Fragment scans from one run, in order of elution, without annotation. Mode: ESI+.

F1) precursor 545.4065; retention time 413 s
ProductMz,norm. int.
111.990,60
123.113,59
200.955,51
227.072,49
276.149,58
283.259,45
305.019,49
306.857,59
316.158,38
347.262,78
349.178,41
353.757,82
367.197,60
381.320,55
391.877,51
397.151,44
407.209,49
452.831,47
469.232,65
485.056,44
494.141,51
499.745,38
502.320,54
507.409,47
517.320,52
523.358,49
543.363,56
545.402,1000

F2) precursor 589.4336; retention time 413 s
ProductMz,norm. int.
125.098,782
159.028,782
201.043,582
254.158,528
254.190,546
277.175,782
293.793,618
322.225,491
327.181,709
342.653,745
346.795,855
360.334,473
365.167,582
374.183,564
385.161,727
388.881,800
390.118,1000
393.214,636
408.777,636
441.928,727
516.334,855
545.363,655
546.362,509
547.400,528
567.350,636
569.709,491
587.040,873
587.682,709

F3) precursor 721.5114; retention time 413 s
ProductMz,norm. int.
102.095,175
129.060,153
132.987,184
156.994,184
164.922,184
295.070,175
336.174,197
439.199,135
440.198,121
440.286,121
443.247,179
443.373,170
445.223,135
455.380,148
493.805,126
495.251,318
545.033,197
551.323,121
552.327,148
571.107,139
591.325,157
605.380,188
606.375,143
607.356,126
607.407,188
621.365,126
660.737,148
685.435,1000

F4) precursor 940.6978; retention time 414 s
ProductMz,norm. int.
132.985,96
158.016,85
220.986,96
256.786,67
259.094,67
273.253,89
281.139,126
410.235,67
424.875,79
435.048,63
478.277,77
482.321,61
498.829,73
510.786,67
631.127,85
639.228,75
641.243,67
645.392,83
650.123,65
662.805,77
685.053,93
685.243,61
685.441,1000
686.430,274
687.452,59
715.243,65
831.664,63
927.154,63

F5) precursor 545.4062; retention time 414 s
ProductMz,norm. int.
77.973,100
111.080,91
130.998,94
198.980,71
199.162,79
219.212,85
253.160,69
258.232,79
284.929,75
295.679,73
298.973,79
303.103,79
349.182,98
368.453,123
385.751,81
397.385,79
415.768,81
457.732,77
459.236,100
465.210,110
510.251,96
529.322,79
538.454,104
539.994,71
542.624,173
543.384,69
543.899,102
545.399,1000

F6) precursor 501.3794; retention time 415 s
ProductMz,norm. int.
121.103,62
143.955,96
158.965,60
160.961,66
169.120,69
181.045,71
204.028,122
230.048,92
261.016,90
263.188,73
306.247,64
309.176,52
322.800,52
324.924,71
350.235,101
379.464,97
387.278,79
394.664,64
401.278,67
424.510,86
444.992,62
458.166,58
462.223,77
463.349,51
499.732,51
499.861,94
501.375,1000

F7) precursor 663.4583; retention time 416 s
ProductMz,norm. int.
107.964,91
147.112,93
218.155,101
222.136,91
245.991,95
251.049,101
252.049,91
307.112,97
327.074,626
328.081,127
363.173,135
383.140,806
384.139,174
385.147,89
400.454,93
439.201,1000
440.207,650
443.214,91
454.311,91
456.804,91
495.264,958
496.269,335
497.280,166
551.326,497
552.327,204
553.320,307
575.438,123
607.380,382

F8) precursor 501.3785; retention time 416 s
ProductMz,norm. int.
108.967,95
132.980,69
144.191,67
154.120,45
167.071,65
184.889,45
197.067,62
226.119,64
232.148,70
238.092,74
245.065,94
252.868,57
264.038,115
278.991,57
312.855,60
315.027,32
372.794,64
374.999,35
383.273,48
386.420,37
426.238,38
427.241,50
431.948,64
432.101,64
456.341,62
469.978,50
499.389,79
501.373,1000

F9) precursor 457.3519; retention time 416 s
ProductMz,norm. int.
101.046,130
132.055,102
135.102,102
145.053,113
180.021,133
195.080,74
213.096,100
227.072,102
235.046,87
247.072,135
264.164,87
280.319,84
287.205,69
287.826,102
293.210,92
313.203,97
318.229,92
331.207,72
344.083,120
362.154,49
382.810,79
383.289,102
387.222,102
451.947,38
457.350,1000

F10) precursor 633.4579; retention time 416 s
ProductMz,norm. int.
221.066,109
225.049,68
243.118,77
284.808,86
303.145,106
326.102,109
331.222,68
351.238,68
352.777,61
353.289,68
363.868,84
444.421,124
461.243,95
471.434,66
474.459,70
485.986,91
488.284,95
501.357,68
542.142,72
543.904,75
547.493,113
574.317,93
581.110,61
595.748,70
599.323,70
605.890,66
607.513,86
633.450,1000

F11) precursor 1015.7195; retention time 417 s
ProductMz,norm. int.
156.952,260
158.965,160
226.946,177
243.938,164
259.055,181
287.212,235
310.178,177
325.922,193
353.262,160
353.843,151
355.226,156
355.294,244
356.297,172
441.293,156
525.323,172
537.416,168
569.168,193
589.362,185
592.740,198
616.162,185
663.477,185
685.427,1000
686.435,529
687.428,302
774.127,181
848.282,181
972.673,156
1011.601,156

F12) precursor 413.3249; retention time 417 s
ProductMz,norm. int.
97.029,117
102.127,28
107.050,196
132.985,251
145.142,207
147.115,78
157.104,173
161.948,291
184.895,296
184.970,73
192.962,240
217.095,296
217.896,240
238.123,184
301.145,224
305.133,279
347.818,257
384.357,184
395.985,140
396.362,190
401.111,168
411.283,168
413.321,1000

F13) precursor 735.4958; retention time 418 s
ProductMz,norm. int.
137.981,181
214.126,198
216.919,158
220.108,158
235.135,260
241.037,181
311.297,220
312.309,220
349.286,181
366.812,203
368.355,249
392.839,220
394.339,226
433.123,169
435.230,215
465.716,209
496.254,198
524.269,215
537.983,220
551.356,153
583.886,282
584.367,249
591.635,237
595.242,209
681.403,169
732.931,305
733.490,220
735.488,1000

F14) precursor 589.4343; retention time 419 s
ProductMz,norm. int.
137.132,171
151.002,148
156.857,138
163.125,161
187.150,168
188.118,125
195.920,145
206.975,141
241.105,161
246.756,145
250.907,135
253.074,132
270.110,118
274.264,158
293.192,132
311.280,128
331.714,145
357.149,125
458.350,115
487.277,174
526.377,118
535.171,115
543.347,118
551.431,158
567.374,141
586.717,260
587.457,115
589.430,1000

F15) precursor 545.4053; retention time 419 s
ProductMz,norm. int.
129.986,69
133.063,63
163.150,61
182.088,79
220.173,70
227.165,55
235.098,50
245.090,51
261.251,63
276.258,58
285.349,64
304.213,67
310.999,64
312.802,57
314.194,72
368.938,51
369.313,51
372.245,58
415.098,50
419.856,51
437.188,63
458.345,55
466.941,57
476.364,58
478.564,64
503.311,51
542.341,48
545.400,1000

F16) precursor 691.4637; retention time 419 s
ProductMz,norm. int.
128.951,243
252.856,260
260.235,272
269.002,284
301.139,213
304.280,249
316.693,219
345.192,219
346.795,231
357.280,254
385.259,225
389.320,314
405.219,225
424.145,266
443.151,237
495.465,231
584.540,219
619.328,254
621.414,243
637.971,272
645.463,266
648.424,237
678.048,260
686.621,219
688.446,308
689.346,219
689.473,213
691.458,1000

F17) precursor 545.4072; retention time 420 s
ProductMz,norm. int.
105.068,93
107.089,97
119.086,257
133.061,89
135.079,95
145.963,108
210.983,106
225.127,104
226.940,80
235.138,78
246.216,82
255.101,80
258.105,97
266.108,78
270.981,93
279.956,76
334.151,91
341.140,106
367.121,95
409.368,99
410.182,86
457.315,82
458.081,86
481.098,82
528.786,82
543.378,82
543.886,78
545.399,1000

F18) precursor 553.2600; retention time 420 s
ProductMz,norm. int.
117.961,559
119.083,290
124.047,296
149.025,296
160.107,263
184.076,329
207.031,237
225.043,257
230.114,237
240.111,243
246.922,263
287.144,263
288.938,263
300.058,270
316.187,335
346.782,362
365.761,283
366.187,283
414.835,276
419.168,270
449.361,263
462.993,237
513.281,243
514.445,230
539.869,250
551.291,230
551.382,263
553.255,1000

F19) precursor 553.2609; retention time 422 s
ProductMz,norm. int.
95.012,192
95.088,176
113.075,171
119.090,163
133.088,253
151.967,163
158.970,147
192.881,212
201.161,143
227.192,139
249.009,253
281.226,139
301.307,143
379.293,163
395.332,176
406.141,204
406.735,143
417.251,184
419.184,180
420.190,196
438.958,176
477.254,155
482.198,151
550.412,131
551.298,163
551.365,224
551.627,208
553.259,1000

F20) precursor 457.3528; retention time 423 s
ProductMz,norm. int.
59.891,67
104.886,80
142.155,87
152.154,95
158.965,57
161.128,71
166.123,58
184.892,90
203.786,62
212.849,80
212.968,65
217.139,81
223.130,71
226.844,72
231.096,64
235.052,64
235.135,60
245.177,62
267.861,60
276.135,76
278.801,57
281.182,78
285.184,76
290.113,67
309.144,99
326.188,83
381.179,65
457.350,1000

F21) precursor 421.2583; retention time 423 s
ProductMz,norm. int.
76.065,325
107.046,421
125.064,230
138.164,428
153.054,1000
154.060,317
171.068,389
174.094,460
174.988,302
184.881,294
194.025,325
241.959,254
257.836,294
263.049,405
280.045,310
286.160,254
297.179,262
309.134,246
319.216,238
325.138,421
326.148,365
340.831,262
352.675,333
354.674,444
361.230,222
362.229,270
405.299,230
419.282,230

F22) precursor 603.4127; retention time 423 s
ProductMz,norm. int.
117.093,779
160.111,765
194.941,471
226.952,456
262.997,1000
263.239,515
291.878,588
313.185,691
335.207,603
344.792,735
349.208,485
358.756,588
360.984,412
400.800,603
443.326,559
466.296,809
469.357,647
519.309,559
522.261,647
549.875,485
557.391,765
557.424,471
558.411,427
562.416,721
565.292,588
587.961,588
600.761,544
601.395,647

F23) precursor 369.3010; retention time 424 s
ProductMz,norm. int.
109.104,373
109.119,109
111.044,491
121.103,418
133.946,364
149.132,227
152.019,500
160.084,563
169.081,218
177.103,218
198.132,400
205.175,109
208.122,482
210.099,464
212.147,245
222.120,527
269.227,491
296.312,327
311.293,255
316.222,155
329.062,364
340.258,300
367.300,318
369.301,1000

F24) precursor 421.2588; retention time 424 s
ProductMz,norm. int.
49.047,282
96.086,336
100.032,252
107.050,359
125.059,611
126.070,397
153.055,1000
154.059,412
163.112,267
171.066,282
171.134,298
172.062,328
189.007,336
200.005,290
211.105,275
227.126,840
263.058,328
271.141,366
286.975,374
289.869,252
305.178,282
328.160,260
331.214,275
353.678,336
379.277,267
383.249,290
419.142,267
421.259,420

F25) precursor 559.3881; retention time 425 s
ProductMz,norm. int.
95.088,79
133.081,69
173.113,73
185.024,83
189.776,73
205.184,65
210.091,65
216.910,106
236.926,73
274.197,87
278.286,83
301.197,73
359.262,112
381.342,77
413.267,93
417.355,69
431.265,69
445.189,87
488.406,67
514.390,71
516.315,94
520.307,67
531.411,83
537.960,75
555.870,91
556.423,102
556.841,100
559.381,1000

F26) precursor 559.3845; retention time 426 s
ProductMz,norm. int.
139.148,311
184.886,239
191.028,233
196.059,378
199.958,311
203.060,172
213.122,206
222.118,222
225.883,228
227.129,217
240.917,183
299.782,172
340.034,206
342.660,206
347.673,172
377.153,211
397.166,178
409.219,261
419.652,239
428.303,178
450.766,172
494.663,294
507.274,272
509.334,211
521.402,244
557.330,261
557.645,244
559.378,1000

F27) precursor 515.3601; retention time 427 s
ProductMz,norm. int.
123.118,98
148.936,122
170.999,119
179.210,138
185.878,125
203.156,160
207.058,92
247.035,100
275.174,98
284.194,122
285.013,92
318.960,95
322.832,92
336.243,108
349.093,100
350.135,100
374.310,103
385.192,108
413.077,122
421.252,95
457.221,108
469.452,133
494.287,95
497.123,119
508.355,114
513.290,100
513.502,95
515.354,1000

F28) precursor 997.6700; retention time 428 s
ProductMz,norm. int.
72.022,86
128.956,98
175.821,163
176.111,100
279.340,109
329.236,121
332.338,102
335.217,263
336.215,188
337.105,109
337.231,93
361.150,102
362.987,102
431.807,109
433.165,88
446.400,93
476.890,98
551.230,100
597.531,128
607.387,102
666.561,91
679.796,93
685.437,1000
685.813,100
686.432,495
687.433,323
727.510,95
772.323,91

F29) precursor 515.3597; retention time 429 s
ProductMz,norm. int.
105.072,255
117.070,229
132.082,292
167.993,167
184.889,271
196.177,260
200.085,240
207.056,182
219.170,177
228.171,229
231.893,208
239.070,193
243.842,177
248.262,198
253.008,203
307.119,266
341.162,156
357.175,156
396.346,182
400.183,214
446.265,161
468.344,172
480.203,208
493.288,240
511.191,161
512.479,198
513.319,172
515.356,1000

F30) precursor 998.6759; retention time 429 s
ProductMz,norm. int.
111.116,167
125.024,181
135.003,242
170.968,167
200.986,186
310.101,191
334.191,153
335.212,167
336.207,163
342.262,172
374.279,163
455.266,172
496.278,195
504.325,163
520.725,153
528.868,177
552.338,153
591.417,205
655.111,163
663.451,270
678.235,260
685.355,233
685.435,1000
686.443,219
687.429,270
687.442,246
941.493,237
981.663,256

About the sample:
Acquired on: maXis
Preparation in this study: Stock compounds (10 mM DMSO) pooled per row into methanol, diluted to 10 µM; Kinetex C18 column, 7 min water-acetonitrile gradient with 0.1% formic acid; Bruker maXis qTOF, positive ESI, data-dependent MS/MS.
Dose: 10 µM
Extract: methanol
Run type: standard
Dataset: NIH Pharmacologically Active Library
